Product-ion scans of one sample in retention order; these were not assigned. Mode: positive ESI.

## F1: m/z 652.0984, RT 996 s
M/Z	171.0026	184.0369	269.0102	549.2010	557.8273	591.4365	594.4086	596.0190	606.8162	616.3420	632.7170	633.8176	635.0585	635.7941
Rel. Int.	18	2	2	3	1	4	1	2	2	1	2	10	100	3

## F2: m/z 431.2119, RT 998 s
M/Z	91.0543	95.0258	98.9843	117.0700	161.0724	208.9529	210.9499	225.0437	225.0672	281.1306	318.9224	320.9189	337.1926	431.2109
Rel. Int.	2	3	60	8	4	22	11	13	5	2	2	4	3	100

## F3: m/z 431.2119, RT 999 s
M/Z	161.0654	209.0003	210.8929	224.9935	281.1296	318.8873	319.9384	320.8793	321.8685	337.1739	343.0221	375.1596	385.1705	413.1276
Rel. Int.	2	10	4	20	2	49	2	100	2	5	4	10	1	8

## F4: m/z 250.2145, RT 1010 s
M/Z	123.0890	136.1075	138.0872	146.0676	150.1524	164.9612	188.0816	200.1518	205.2360	206.0948	207.2055	208.1620	214.1687	232.2514
Rel. Int.	14	5	4	5	10	14	11	5	9	8	18	9	12	100

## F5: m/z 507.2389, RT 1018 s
M/Z	104.1070	105.1103	124.9996	155.0104	184.0727	195.0580	240.0989	313.2727	342.1884	459.2346	462.2823	478.3291	479.3324	480.2903
Rel. Int.	100	13	4	6	14	2	7	7	3	2	11	20	3	4

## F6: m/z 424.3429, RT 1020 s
M/Z	168.0383	199.0941	241.2307	252.2328	270.2400	282.1113	347.8846	350.2915	364.1770	376.2538	386.4179	390.3542	406.2692	407.2749
Rel. Int.	4	4	2	4	18	2	2	4	2	2	3	2	100	4

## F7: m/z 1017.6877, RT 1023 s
M/Z	104.1071	124.9998	184.0731	258.1101	478.3290	496.3396	504.3443	522.3550
Rel. Int.	19	2	100	1	5	23	1	5

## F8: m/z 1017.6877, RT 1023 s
M/Z	478.3535	496.3636	497.2545	504.3630	510.3762	520.4794	522.3206	523.2126	536.3496	625.4708	679.4001	769.2081	958.7183
Rel. Int.	16	97	1	12	7	1	100	1	7	41	7	1	3

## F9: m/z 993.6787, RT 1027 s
M/Z	478.3982	479.4025	480.3908	496.4040	497.3550	498.3512	510.3710	511.4016	512.3956	599.4937	600.4738	601.4543	974.6337
Rel. Int.	13	15	3	91	100	21	6	8	2	28	47	10	1

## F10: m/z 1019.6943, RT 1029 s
M/Z	104.1071	105.1104	124.9999	184.0732	185.0769	186.0775	478.3293	479.3320	496.3399	497.3431	498.3455	522.3552	523.3582	524.3610
Rel. Int.	19	3	2	100	16	4	2	2	10	13	5	2	3	1

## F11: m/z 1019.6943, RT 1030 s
M/Z	478.3626	479.3786	496.4065	497.3938	498.3886	504.4061	505.4083	510.4095	522.4380	523.3839	524.3494	625.4808	626.5011	680.4267
Rel. Int.	15	15	96	89	11	10	11	8	96	100	12	35	57	9

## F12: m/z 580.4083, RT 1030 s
M/Z	104.1070	105.1103	117.0095	184.0731	219.8994	268.0636	292.2983	432.4926	464.2802	482.2886	513.8741
Rel. Int.	100	7	9	27	4	6	4	4	11	7	4

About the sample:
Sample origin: Homo sapiens
Instrument: LTQ Orbitrap Velos
Treatment: mock infection
Material: cultured lung cells, lipid extract
Time: 36 h
Method: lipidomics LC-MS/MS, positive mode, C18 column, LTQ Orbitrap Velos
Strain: Calu-3
Extract: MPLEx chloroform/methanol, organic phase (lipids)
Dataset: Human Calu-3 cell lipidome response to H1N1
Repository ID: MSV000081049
